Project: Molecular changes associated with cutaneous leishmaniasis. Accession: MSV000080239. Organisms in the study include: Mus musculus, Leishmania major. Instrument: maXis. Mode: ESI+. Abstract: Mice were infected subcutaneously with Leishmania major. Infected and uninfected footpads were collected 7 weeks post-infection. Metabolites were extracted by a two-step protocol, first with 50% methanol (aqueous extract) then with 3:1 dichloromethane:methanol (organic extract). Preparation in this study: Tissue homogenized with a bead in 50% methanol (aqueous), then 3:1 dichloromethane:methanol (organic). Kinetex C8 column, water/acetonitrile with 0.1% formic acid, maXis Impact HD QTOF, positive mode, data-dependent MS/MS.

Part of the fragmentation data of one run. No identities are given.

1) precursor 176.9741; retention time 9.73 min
Ion m/z	intensity
89.9447	14
90.9498	100
105.9403	12
107.9507	12
108.9620	52
117.9392	15
125.9642	43
128.9519	17
131.9792	20
153.9583	25

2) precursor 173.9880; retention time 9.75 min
Ion m/z	intensity
85.9480	27
90.9050	100
90.9493	89
92.8995	35
97.0111	69
108.9612	51
122.0207	43
130.9664	34
132.0065	39
144.9675	27

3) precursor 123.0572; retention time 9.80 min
Ion m/z	intensity
80.0516	48
90.9515	20
96.0445	9
98.9530	8
105.0492	8
108.9535	10
109.9511	16
113.9650	12
118.9532	19
123.0565	100

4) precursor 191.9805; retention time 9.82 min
Ion m/z	intensity
90.9499	28
105.9645	13
107.9647	11
121.9697	11
122.9678	8
123.9669	100
132.9615	9
133.9646	14
151.9510	7
168.9915	7

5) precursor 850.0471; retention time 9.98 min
Ion m/z	intensity
245.9385	22
247.9333	7
248.9175	7
258.9682	8
337.9488	7
431.9449	9
563.9575	9
675.9731	8
807.9988	100
809.0030	13

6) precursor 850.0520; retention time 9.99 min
Ion m/z	intensity
92.0331	10
175.9912	8
243.9483	11
245.9376	11
297.9319	7
543.9521	9
563.9670	9
675.9822	9
808.0016	100
808.9940	11

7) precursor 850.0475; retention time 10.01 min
Ion m/z	intensity
245.9352	16
248.9192	9
263.9463	11
317.9379	15
319.9344	17
543.9611	12
675.9730	14
808.0052	100
809.0092	31
850.0512	9

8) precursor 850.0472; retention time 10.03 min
Ion m/z	intensity
245.9378	11
246.9235	9
266.9215	7
319.9427	8
543.9600	9
563.9738	9
675.9810	18
807.9977	100
808.9913	16
850.0564	7

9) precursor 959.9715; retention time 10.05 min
Ion m/z	intensity
83.0544	13
155.0054	13
185.9512	18
399.9932	14
453.9589	14
790.0005	32
799.0972	20
891.9267	15
921.9907	30
957.9919	100

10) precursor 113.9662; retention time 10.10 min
Ion m/z	intensity
90.9510	100
91.9503	6
96.0842	6
100.9453	15
101.0303	4
108.9588	52
113.9690	8

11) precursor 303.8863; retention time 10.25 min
Ion m/z	intensity
90.9532	17
108.9613	27
179.9011	25
180.8880	46
198.9014	100
213.8861	45
215.9048	24
216.9117	20
226.8928	54
241.8796	33

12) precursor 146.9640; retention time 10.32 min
Ion m/z	intensity
79.0014	5
90.9503	18
96.9628	5
97.0091	18
107.9505	5
114.9746	25
120.0273	5
123.9671	100
134.0132	6
146.9635	24

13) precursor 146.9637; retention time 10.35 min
Ion m/z	intensity
87.9507	11
97.0120	19
105.9338	20
108.9654	13
114.9718	30
123.9662	100
125.9502	12
128.9542	20
133.9698	12
136.9552	15

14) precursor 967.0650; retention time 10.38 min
Ion m/z	intensity
245.9378	7
360.8070	7
563.9376	9
565.9397	7
596.6622	8
609.7395	9
677.9968	12
789.9937	15
922.0096	100
923.0254	8

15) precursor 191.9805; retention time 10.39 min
Ion m/z	intensity
97.0101	6
105.9651	32
108.9627	6
116.9726	6
116.9971	6
118.9591	6
121.9688	11
123.9665	100
125.9654	6
136.9551	6

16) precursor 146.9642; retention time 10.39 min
Ion m/z	intensity
79.0570	12
85.0923	17
106.9650	10
114.9744	64
120.0519	14
123.9658	100
124.0182	14
128.9473	12
133.9617	11
146.9625	23

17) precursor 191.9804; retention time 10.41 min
Ion m/z	intensity
105.9654	58
108.9643	8
116.9691	15
122.9716	10
123.9664	100
125.0007	8
138.9178	6
150.9387	9
167.9661	10
168.9834	7

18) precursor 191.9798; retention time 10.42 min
Ion m/z	intensity
105.9612	15
116.9663	9
117.9696	9
121.9686	11
122.9736	13
123.9671	100
133.9628	10
162.9589	9
167.9649	14
172.9532	9

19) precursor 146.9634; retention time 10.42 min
Ion m/z	intensity
91.9520	10
108.9620	11
114.9753	29
121.9540	10
123.9661	100
124.0141	12
125.9609	15
128.9543	13
133.9579	20
142.0290	11

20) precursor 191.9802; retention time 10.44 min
Ion m/z	intensity
90.9500	17
105.9665	30
107.0524	8
107.9627	25
123.9666	100
133.9592	9
146.9977	11
149.9542	8
157.9993	9
167.9642	14

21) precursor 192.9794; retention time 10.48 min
Ion m/z	intensity
91.9515	9
106.9801	7
107.9625	35
108.9612	13
108.9840	7
123.9667	100
135.0452	22
148.9934	9
162.8986	10
188.9244	9

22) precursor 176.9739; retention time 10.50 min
Ion m/z	intensity
79.0015	23
89.9418	35
90.9496	96
97.0112	23
108.9599	100
114.9738	25
125.0068	32
125.9681	22
128.9538	23
153.9578	51

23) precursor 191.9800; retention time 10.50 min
Ion m/z	intensity
92.0674	6
100.9495	6
105.9652	42
116.9636	8
121.9679	10
122.9752	7
123.9666	100
146.9813	11
149.9889	7
162.9564	7
